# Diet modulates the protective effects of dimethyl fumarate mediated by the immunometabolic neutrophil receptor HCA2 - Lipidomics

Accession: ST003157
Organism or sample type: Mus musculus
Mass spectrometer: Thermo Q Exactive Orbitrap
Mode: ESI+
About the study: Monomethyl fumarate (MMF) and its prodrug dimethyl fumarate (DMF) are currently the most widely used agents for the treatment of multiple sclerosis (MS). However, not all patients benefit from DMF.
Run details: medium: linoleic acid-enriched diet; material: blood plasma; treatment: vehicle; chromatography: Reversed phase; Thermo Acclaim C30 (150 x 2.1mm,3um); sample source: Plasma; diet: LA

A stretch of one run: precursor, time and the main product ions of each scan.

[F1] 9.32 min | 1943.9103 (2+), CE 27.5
- S (>33%): 780.5543	597.4871	806.5694	721.4792	623.5027	747.4957
- M (8-33%): 781.5553	807.5717	624.5063	598.4902	722.4865	748.5032	575.5042	601.5211

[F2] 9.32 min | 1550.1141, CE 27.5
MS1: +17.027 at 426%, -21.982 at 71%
- S (>33%): 184.0739
- W (<8%): 784.5876

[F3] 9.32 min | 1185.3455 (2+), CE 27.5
- S (>33%): 623.5029	806.5685	747.4958	597.4877	780.5547
- M (8-33%): 721.4777	624.5068	807.5715	601.5212	748.5013	781.5609	575.5049	598.4888	722.4866

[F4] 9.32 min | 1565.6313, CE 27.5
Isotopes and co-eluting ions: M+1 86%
- S (>33%): 184.0739	146.9822	597.4873	623.5023	624.5066
- M (8-33%): 598.4905	721.4795	780.5534	747.4955	748.4992	806.5700	722.4830	807.5734	781.5590

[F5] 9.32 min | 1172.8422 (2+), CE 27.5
- S (>33%): 597.4882	780.5546	721.4805	623.5023	747.4960	806.5678
- M (8-33%): 598.4905	781.5602	575.5047	722.4828	624.5063	601.5232	807.5736	748.5040

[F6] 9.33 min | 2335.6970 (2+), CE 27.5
- S (>33%): 780.5529	806.5696	623.5032	721.4799	597.4879	747.4946	807.5777
- M (8-33%): 781.5619	748.4980	624.5056	598.4911	722.4782	575.5086	804.5581

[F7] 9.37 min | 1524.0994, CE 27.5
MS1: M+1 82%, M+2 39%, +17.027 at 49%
- S (>33%): 184.0739

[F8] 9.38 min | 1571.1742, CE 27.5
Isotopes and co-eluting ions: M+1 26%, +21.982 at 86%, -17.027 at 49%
- S (>33%): 184.0739
- M (8-33%): 185.0775
- W (<8%): 186.0783

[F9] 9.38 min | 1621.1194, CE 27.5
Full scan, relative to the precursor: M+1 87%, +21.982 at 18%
- S (>33%): 184.0739

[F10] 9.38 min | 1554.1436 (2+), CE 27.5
- S (>33%): 780.5539	806.5712	758.5762	597.4892	781.5566	784.5854	770.5701	721.4792	623.5045	502.3326	747.5002	598.4907	807.5724	624.5078

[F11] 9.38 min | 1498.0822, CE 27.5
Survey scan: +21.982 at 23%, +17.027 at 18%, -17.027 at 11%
- S (>33%): 184.0738
- W (<8%): 185.0776

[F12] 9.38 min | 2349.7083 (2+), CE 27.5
- S (>33%): 806.5700	623.5037	747.4968	780.5520	597.4872	721.4789	807.5715	748.4990
- M (8-33%): 781.5577	624.5057	598.4936	601.5229	722.4796	575.5073

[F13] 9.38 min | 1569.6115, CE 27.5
- S (>33%): 184.0739
- W (<8%): 185.0773

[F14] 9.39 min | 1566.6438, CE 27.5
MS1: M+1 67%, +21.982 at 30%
- S (>33%): 184.0739
- M (8-33%): 146.9822
- W (<8%): 623.5016	624.5069	598.4896	597.4869

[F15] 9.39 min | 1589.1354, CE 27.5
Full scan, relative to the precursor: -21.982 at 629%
- S (>33%): 146.9821	623.5034	184.0739	597.4890	647.4988	806.5723
- M (8-33%): 621.4880	747.4957	780.5638	721.4838	601.5231	624.5071	648.5085	598.4866

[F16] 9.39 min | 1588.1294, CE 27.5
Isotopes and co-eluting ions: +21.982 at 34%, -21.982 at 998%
- S (>33%): 146.9825	597.4879	184.0741	621.4880	623.5048	647.5039	747.4976	780.5566
- M (8-33%): 771.5064	575.5024	745.4940	804.5558	590.7506	806.5837

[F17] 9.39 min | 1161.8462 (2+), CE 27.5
- S (>33%): 184.0735
- M (8-33%): 406.7624	492.9129	312.2463	189.2179

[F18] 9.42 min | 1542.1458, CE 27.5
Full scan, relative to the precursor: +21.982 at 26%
- S (>33%): 184.0739

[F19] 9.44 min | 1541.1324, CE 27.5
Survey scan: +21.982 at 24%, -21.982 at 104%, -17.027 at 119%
- S (>33%): 184.0739
- W (<8%): 185.0776	146.9821

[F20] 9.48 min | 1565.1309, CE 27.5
- S (>33%): 184.0739
- M (8-33%): 185.0776	146.9822	623.5015	597.4880
- W (<8%): 624.5059	186.0780	198.0898	598.4915

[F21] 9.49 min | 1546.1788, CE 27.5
- S (>33%): 184.0739
- M (8-33%): 185.0770
- W (<8%): 146.9821	647.5104

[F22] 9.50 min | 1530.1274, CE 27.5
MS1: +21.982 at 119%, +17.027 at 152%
- S (>33%): 184.0739
- M (8-33%): 146.9821
- W (<8%): 592.5342	593.5313	717.5244	776.5934

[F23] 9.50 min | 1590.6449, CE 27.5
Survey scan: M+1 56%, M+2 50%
- S (>33%): 184.0739
- M (8-33%): 623.5032	146.9821	747.4980	806.5695
- W (<8%): 601.5247	647.5089	624.5091	185.0778	648.5118	198.0893	125.0001

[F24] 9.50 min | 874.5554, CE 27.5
- S (>33%): 146.9821	623.5001	91.9487	91.9545	806.5565	86.0968	747.4938
- M (8-33%): 484.9529	208.0639	345.3281	78.9647

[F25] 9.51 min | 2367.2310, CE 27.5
- S (>33%): 184.0740	647.5034	623.5044	775.6030
- M (8-33%): 806.5684	198.0898	771.4899	648.5079	747.5000	592.5316	830.5710	716.5237	1989.3323	717.5262

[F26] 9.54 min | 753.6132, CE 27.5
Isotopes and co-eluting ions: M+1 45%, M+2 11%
- S (>33%): 184.0740

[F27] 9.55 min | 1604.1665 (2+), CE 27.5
- S (>33%): 575.5057	576.5084
- M (8-33%): 808.5939	830.5685	623.5040	647.5046	806.5663	1289.7323	575.5909	601.5409	648.5073
- W (<8%): 2962.3528	427.3894	283.1985

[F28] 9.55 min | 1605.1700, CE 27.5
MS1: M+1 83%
- S (>33%): 184.0739
- M (8-33%): 576.5114	575.5059
- W (<8%): 185.0767

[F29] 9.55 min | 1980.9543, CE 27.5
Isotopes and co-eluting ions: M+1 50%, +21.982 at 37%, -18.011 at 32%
- S (>33%): 184.0739
- M (8-33%): 806.5720	623.5065	146.9822
- W (<8%): 198.0888	647.5021	1027.6160	747.4907	1874.6993	1512.9272	778.6900	1479.9794	656.0634	635.3209

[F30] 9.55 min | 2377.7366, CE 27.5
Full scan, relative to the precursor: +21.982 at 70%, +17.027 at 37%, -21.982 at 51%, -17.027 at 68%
- S (>33%): 184.0737
- M (8-33%): 881.3798	831.6438	551.7257
- W (<8%): 188.2310	228.3669	205.6034	240.2595

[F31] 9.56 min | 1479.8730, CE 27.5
- S (>33%): 184.0745	264.2688	204.0876	186.0772	1124.7257	1442.5273	780.4493	395.1698
- M (8-33%): 340.0331	252.8738

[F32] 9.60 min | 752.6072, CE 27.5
- S (>33%): 184.0740

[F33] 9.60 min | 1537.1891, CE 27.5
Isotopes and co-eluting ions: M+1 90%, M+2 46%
- S (>33%): 184.0739

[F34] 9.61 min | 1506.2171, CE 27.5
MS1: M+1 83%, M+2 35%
- S (>33%): 184.0739
- W (<8%): 753.6151

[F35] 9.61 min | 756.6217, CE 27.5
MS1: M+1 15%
- S (>33%): 184.0739
- M (8-33%): 185.0775	186.0784
- W (<8%): 86.0967

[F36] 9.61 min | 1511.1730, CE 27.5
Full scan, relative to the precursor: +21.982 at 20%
- S (>33%): 184.0739

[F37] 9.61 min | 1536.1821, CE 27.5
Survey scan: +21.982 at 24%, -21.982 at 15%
- S (>33%): 184.0739

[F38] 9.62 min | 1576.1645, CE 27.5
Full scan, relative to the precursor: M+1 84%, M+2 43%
- S (>33%): 184.0739

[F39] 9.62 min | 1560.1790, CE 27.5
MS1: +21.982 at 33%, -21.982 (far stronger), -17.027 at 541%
- S (>33%): 184.0739

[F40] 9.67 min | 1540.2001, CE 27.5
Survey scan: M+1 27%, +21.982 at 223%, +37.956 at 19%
- S (>33%): 184.0739
- M (8-33%): 185.0773
- W (<8%): 186.0784

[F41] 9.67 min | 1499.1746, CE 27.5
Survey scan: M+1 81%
- S (>33%): 184.0740

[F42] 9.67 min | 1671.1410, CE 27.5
- S (>33%): 184.0740
- W (<8%): 185.0775

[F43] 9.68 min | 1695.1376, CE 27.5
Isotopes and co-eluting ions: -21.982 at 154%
- S (>33%): 184.0740
- W (<8%): 623.5035	624.5109	808.5911

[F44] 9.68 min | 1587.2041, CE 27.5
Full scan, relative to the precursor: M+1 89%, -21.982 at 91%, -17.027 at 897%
- S (>33%): 184.0740

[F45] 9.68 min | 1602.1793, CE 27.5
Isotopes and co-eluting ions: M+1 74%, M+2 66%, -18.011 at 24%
- S (>33%): 184.0739

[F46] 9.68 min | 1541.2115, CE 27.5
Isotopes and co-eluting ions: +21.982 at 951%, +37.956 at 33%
- S (>33%): 184.0739
- M (8-33%): 185.0776
- W (<8%): 186.0793

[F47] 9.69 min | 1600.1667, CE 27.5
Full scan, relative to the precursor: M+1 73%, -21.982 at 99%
- S (>33%): 184.0739
- W (<8%): 1045.3911	146.9821

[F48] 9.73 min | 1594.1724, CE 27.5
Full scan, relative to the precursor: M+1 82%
- S (>33%): 184.0739

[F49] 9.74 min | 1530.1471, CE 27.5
- S (>33%): 184.0739
- W (<8%): 185.0772

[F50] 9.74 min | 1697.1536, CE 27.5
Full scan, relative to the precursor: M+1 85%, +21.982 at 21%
- S (>33%): 184.0739

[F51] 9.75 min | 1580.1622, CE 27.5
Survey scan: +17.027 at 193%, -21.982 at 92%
- S (>33%): 184.0739

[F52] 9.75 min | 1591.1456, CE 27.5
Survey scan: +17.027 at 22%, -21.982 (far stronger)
- S (>33%): 184.0739	623.5038	146.9821	624.5053	747.4949
- M (8-33%): 806.5638	748.4965	807.5664	601.5247	602.5260	198.0899
- W (<8%): 185.0767	597.4933	649.5196

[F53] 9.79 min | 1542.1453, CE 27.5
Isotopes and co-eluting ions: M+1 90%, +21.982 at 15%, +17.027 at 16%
- S (>33%): 184.0739

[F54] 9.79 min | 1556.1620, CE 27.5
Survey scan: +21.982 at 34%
- S (>33%): 184.0739

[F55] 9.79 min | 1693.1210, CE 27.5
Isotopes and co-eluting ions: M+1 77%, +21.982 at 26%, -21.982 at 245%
- S (>33%): 623.5012	146.9821	747.4959	806.5702
- M (8-33%): 184.0739	601.5233	647.4946	806.4304	649.5208	311.8298	313.2741
- W (<8%): 195.9306	222.3036	265.1585

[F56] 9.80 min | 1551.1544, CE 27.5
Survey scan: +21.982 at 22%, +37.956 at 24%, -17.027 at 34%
- S (>33%): 184.0738
- W (<8%): 185.0770

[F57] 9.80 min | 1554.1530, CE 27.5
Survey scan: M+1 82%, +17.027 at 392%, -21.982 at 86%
- S (>33%): 184.0738
- M (8-33%): 146.9816
- W (<8%): 623.5078	1540.5790

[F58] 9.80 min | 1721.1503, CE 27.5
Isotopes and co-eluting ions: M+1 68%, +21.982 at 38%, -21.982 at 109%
- S (>33%): 184.0738
- M (8-33%): 650.5262	649.5200	146.9819	593.0892
- W (<8%): 434.9075	479.4853	577.9964	241.5903	191.3225

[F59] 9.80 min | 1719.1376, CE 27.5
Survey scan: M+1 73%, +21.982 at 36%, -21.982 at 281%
- S (>33%): 649.5203	146.9816	773.5142	832.5847	184.0743
- M (8-33%): 627.5377	668.7603	307.1463	505.4258	286.1196	197.9187	243.1544	181.8765

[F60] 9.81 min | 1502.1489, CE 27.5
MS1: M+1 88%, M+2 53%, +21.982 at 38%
- S (>33%): 184.0738

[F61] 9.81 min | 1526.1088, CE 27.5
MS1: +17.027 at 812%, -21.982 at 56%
- S (>33%): 184.0739

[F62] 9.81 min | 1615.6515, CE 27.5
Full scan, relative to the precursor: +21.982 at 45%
- S (>33%): 623.5031	146.9822	649.5173	184.0739	747.4914	647.5047
- M (8-33%): 624.5060	806.5641	648.5069	773.5105	832.5897	601.5226	771.5043	198.0895

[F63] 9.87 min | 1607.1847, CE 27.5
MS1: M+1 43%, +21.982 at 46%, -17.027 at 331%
- S (>33%): 184.0739
- W (<8%): 185.0772	623.5035

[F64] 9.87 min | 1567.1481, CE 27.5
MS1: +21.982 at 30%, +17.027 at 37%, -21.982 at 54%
- S (>33%): 184.0740
- W (<8%): 146.9816	185.0773

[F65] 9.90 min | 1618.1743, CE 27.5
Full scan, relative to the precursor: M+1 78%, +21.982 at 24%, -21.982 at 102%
- S (>33%): 184.0739
- M (8-33%): 146.9822	624.5062	623.5031	650.5252
- W (<8%): 649.5202	748.5049	625.5129

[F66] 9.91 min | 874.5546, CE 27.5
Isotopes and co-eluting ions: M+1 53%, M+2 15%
- S (>33%): 623.5031	146.9823	747.4952	86.0968
- M (8-33%): 806.5724	601.5224	91.9517
- W (<8%): 313.2742	623.6046

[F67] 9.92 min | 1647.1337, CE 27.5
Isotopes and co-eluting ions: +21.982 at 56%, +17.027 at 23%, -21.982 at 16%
- S (>33%): 184.0739

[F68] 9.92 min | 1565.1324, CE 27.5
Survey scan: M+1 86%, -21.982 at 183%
- S (>33%): 184.0739
- M (8-33%): 623.5047	597.4915	146.9820	624.5099	185.0776	598.4921	649.5282	1229.1561	807.5737
- W (<8%): 1535.9261	575.5109	576.5121	961.9543

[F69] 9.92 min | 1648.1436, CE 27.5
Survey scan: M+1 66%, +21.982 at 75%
- S (>33%): 184.0738
- W (<8%): 185.0766	146.9819	124.9996

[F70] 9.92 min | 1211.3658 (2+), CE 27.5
- S (>33%): 623.5017	806.5657	649.5186	747.4927
- M (8-33%): 624.5013	773.5118	832.5844	807.5818	748.5031	601.5231	650.5289	774.5170	833.5892	2310.5562

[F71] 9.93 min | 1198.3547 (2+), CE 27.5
- S (>33%): 686.4410	685.4382
- M (8-33%): 623.5013	806.5751	747.4976
- W (<8%): 727.4668	624.5080

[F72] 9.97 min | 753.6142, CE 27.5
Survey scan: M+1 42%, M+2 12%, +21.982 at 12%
- S (>33%): 184.0740

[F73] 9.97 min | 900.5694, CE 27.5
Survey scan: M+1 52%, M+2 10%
- S (>33%): 649.5185	146.9821	773.5092
- M (8-33%): 86.0967	832.5805	627.5325	91.9532
- W (<8%): 649.4108	184.0715	137.8572	144.1679	110.0628

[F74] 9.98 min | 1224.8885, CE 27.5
- S (>33%): 686.4406	685.4374
- M (8-33%): 91.9490	146.9827
- W (<8%): 91.9555	649.5153	561.4493	623.5011	685.3254	562.4579	86.0967	726.4574

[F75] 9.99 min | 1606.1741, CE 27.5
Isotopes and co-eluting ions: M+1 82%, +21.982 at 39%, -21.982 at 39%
- S (>33%): 184.0738
- M (8-33%): 649.5193	146.9820	1541.7555	623.5108
- W (<8%): 397.7237	380.8773	228.9834	152.3119

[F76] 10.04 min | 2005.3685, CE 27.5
- S (>33%): 607.3923	551.3284	495.2665	663.4542
- M (8-33%): 664.4572	608.3961	552.3340	496.2706	439.2040	146.9817	649.5094	1117.0729	623.4962	1252.1068

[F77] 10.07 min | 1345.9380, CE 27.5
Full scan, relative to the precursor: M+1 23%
- S (>33%): 552.3340	608.3964	609.3997	496.2716	553.3365	495.2684	551.3304	497.2737	607.3940	664.4553	665.4625
- M (8-33%): 610.3978	663.4477	146.9821

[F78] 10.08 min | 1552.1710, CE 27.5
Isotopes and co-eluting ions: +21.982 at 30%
- S (>33%): 184.0739

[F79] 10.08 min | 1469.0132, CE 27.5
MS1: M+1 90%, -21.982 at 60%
- S (>33%): 623.5026	146.9820
- M (8-33%): 747.4965	806.5631	601.5197	184.0741
- W (<8%): 962.8599	420.4098

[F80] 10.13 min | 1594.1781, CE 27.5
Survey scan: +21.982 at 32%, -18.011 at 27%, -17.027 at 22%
- S (>33%): 184.0739

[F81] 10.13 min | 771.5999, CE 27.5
- S (>33%): 184.0740
- M (8-33%): 185.0775	186.0785
- W (<8%): 86.0967

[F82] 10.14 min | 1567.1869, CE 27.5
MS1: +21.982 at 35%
- S (>33%): 184.0739
- W (<8%): 185.0773

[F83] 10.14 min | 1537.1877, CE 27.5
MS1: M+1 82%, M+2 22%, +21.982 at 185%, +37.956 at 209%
- S (>33%): 184.0739
- W (<8%): 185.0778

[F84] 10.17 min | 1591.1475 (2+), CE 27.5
- S (>33%): 623.5029	806.5698	747.4959	624.5060	807.5729
- M (8-33%): 748.4994	601.5200
- W (<8%): 602.5261	313.2742

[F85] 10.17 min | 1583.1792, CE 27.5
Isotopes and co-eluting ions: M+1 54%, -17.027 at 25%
- S (>33%): 184.0739
- M (8-33%): 623.5023
- W (<8%): 185.0775	624.5063	747.4975	806.5729	146.9822

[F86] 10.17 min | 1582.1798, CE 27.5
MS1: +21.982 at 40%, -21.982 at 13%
- S (>33%): 184.0739
- M (8-33%): 623.5015
- W (<8%): 185.0774

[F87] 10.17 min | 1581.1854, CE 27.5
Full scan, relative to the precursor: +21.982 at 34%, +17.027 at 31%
- S (>33%): 184.0739
- M (8-33%): 185.0775	623.5012
- W (<8%): 624.5073	146.9823

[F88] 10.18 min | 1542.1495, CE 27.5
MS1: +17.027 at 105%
- S (>33%): 184.0739

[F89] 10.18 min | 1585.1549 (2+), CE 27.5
- S (>33%): 623.5029	806.5688	747.4951	624.5074
- M (8-33%): 807.5710	748.4981	794.5742	611.5018	735.4933	795.5774	784.5944
- W (<8%): 808.5854	313.2738	757.5240

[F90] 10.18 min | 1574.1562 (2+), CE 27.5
- S (>33%): 623.5020	806.5728	747.4948	731.5025
- M (8-33%): 790.5756	624.5036	807.5797	748.5019	784.5869	607.5096	794.5679	625.5057	611.5041
- W (<8%): 785.5981

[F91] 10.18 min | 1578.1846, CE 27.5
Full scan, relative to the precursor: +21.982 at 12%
- S (>33%): 184.0740
